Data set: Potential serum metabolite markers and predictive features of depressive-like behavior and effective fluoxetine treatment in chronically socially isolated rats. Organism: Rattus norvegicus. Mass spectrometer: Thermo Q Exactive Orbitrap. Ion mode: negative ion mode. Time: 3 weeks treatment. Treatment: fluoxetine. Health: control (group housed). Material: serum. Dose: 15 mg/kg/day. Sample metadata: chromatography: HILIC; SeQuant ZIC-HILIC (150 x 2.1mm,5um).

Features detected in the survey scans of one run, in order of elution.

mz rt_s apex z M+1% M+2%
543.492 596 1.0e5 - - -
784.005 596 1.0e5 3 136 -
487.494 596 9.9e4 - - -
428.319 596 9.4e4 - - -
413.981 596 7.5e4 - - -
359.978 596 6.5e4 - - -
468.980 596 4.8e4 - - -
460.992 600 6.4e5 - - -
106.924 600 6.2e5 - - -
74.940 600 5.8e5 - - -
464.986 600 5.3e5 - - -
525.034 600 4.9e5 - - -
299.985 600 4.8e5 - - -
199.971 600 4.3e5 - - -
197.023 600 4.1e5 - - -
331.480 600 3.4e5 - - -
127.945 600 3.4e5 - - -
100.935 600 3.0e5 - - -
596.496 600 2.4e5 - - -
110.918 600 2.4e5 - - -
411.983 600 2.2e5 - - -
353.987 600 2.2e5 - - -
127.871 600 2.1e5 - - -
491.488 600 1.9e5 - - -
146.968 600 1.6e5 - - -
173.998 600 1.6e5 - - -
199.020 600 1.6e5 - - -
696.662 600 1.5e5 - - -
168.833 600 1.4e5 - - -
498.325 600 1.4e5 - - -
693.336 600 1.4e5 - - -
178.052 600 1.4e5 - - -
785.004 600 1.3e5 - - -
427.653 600 1.2e5 - - -
84.952 600 1.1e5 - - -
326.487 600 1.1e5 - - -
569.994 600 9.9e4 - - -
692.671 600 8.8e4 - - -
162.895 600 8.4e4 - - -
165.837 603 6.5e5 - - -
157.864 603 5.7e5 - - -
176.837 603 5.5e5 - - -
170.834 603 5.5e5 - - -
154.870 603 5.3e5 - - -
102.057 603 4.5e5 - - -
82.955 603 4.2e5 - - -
207.838 603 3.3e5 - - -
125.002 603 3.1e5 - - -
190.095 603 2.2e5 - - -
130.931 603 1.9e5 - - -
145.052 603 1.4e5 - - -
84.991 603 1.2e5 - - -
170.872 603 1.1e5 - - -
144.925 603 1.1e5 - - -
78.919 603 5.4e4 - - -
217.016 606 4.7e5 - - -
293.114 606 3.9e5 - - -
122.026 606 3.3e5 - - -
158.083 606 1.4e5 - - -
116.037 606 1.1e5 - - -
80.917 606 7.3e4 - - -
84.943 606 6.2e4 - - -
360.130 609 6.3e5 - - -
83.014 609 3.0e5 - - -
349.002 609 2.7e5 - - -
73.030 609 2.6e5 - - -
219.015 609 2.4e5 - - -
118.905 609 2.0e5 - - -
214.998 609 1.7e5 - - -
126.882 609 1.5e5 - - -
128.879 609 1.2e5 - - -
367.105 609 1.0e5 - - -
173.083 609 5.5e4 - - -
125.026 612 5.4e5 - - -
95.015 612 5.3e5 - - -
129.057 612 4.1e5 - - -
72.993 612 3.6e5 - - -
129.021 612 3.4e5 - - -
99.010 612 3.2e5 - - -
115.041 612 2.1e5 - - -
293.049 612 1.9e5 - - -
267.072 612 1.9e5 - - -
133.052 612 1.5e5 - - -
89.003 612 1.3e5 - - -
82.946 612 6.7e4 - - -
342.083 615 5.0e5 - - -
239.077 615 3.6e5 - - -
115.005 615 3.4e5 - - -
102.958 615 2.7e5 - - -
209.067 615 1.2e5 - - -
159.031 615 1.2e5 - - -
259.986 615 1.1e5 - - -
144.068 615 9.9e4 - - -
342.957 615 9.5e4 - - -
156.848 615 9.2e4 - - -
127.005 615 9.0e4 - - -
141.020 615 8.4e4 - - -
310.096 615 8.3e4 - - -
259.130 615 8.2e4 - - -
104.955 615 8.0e4 - - -
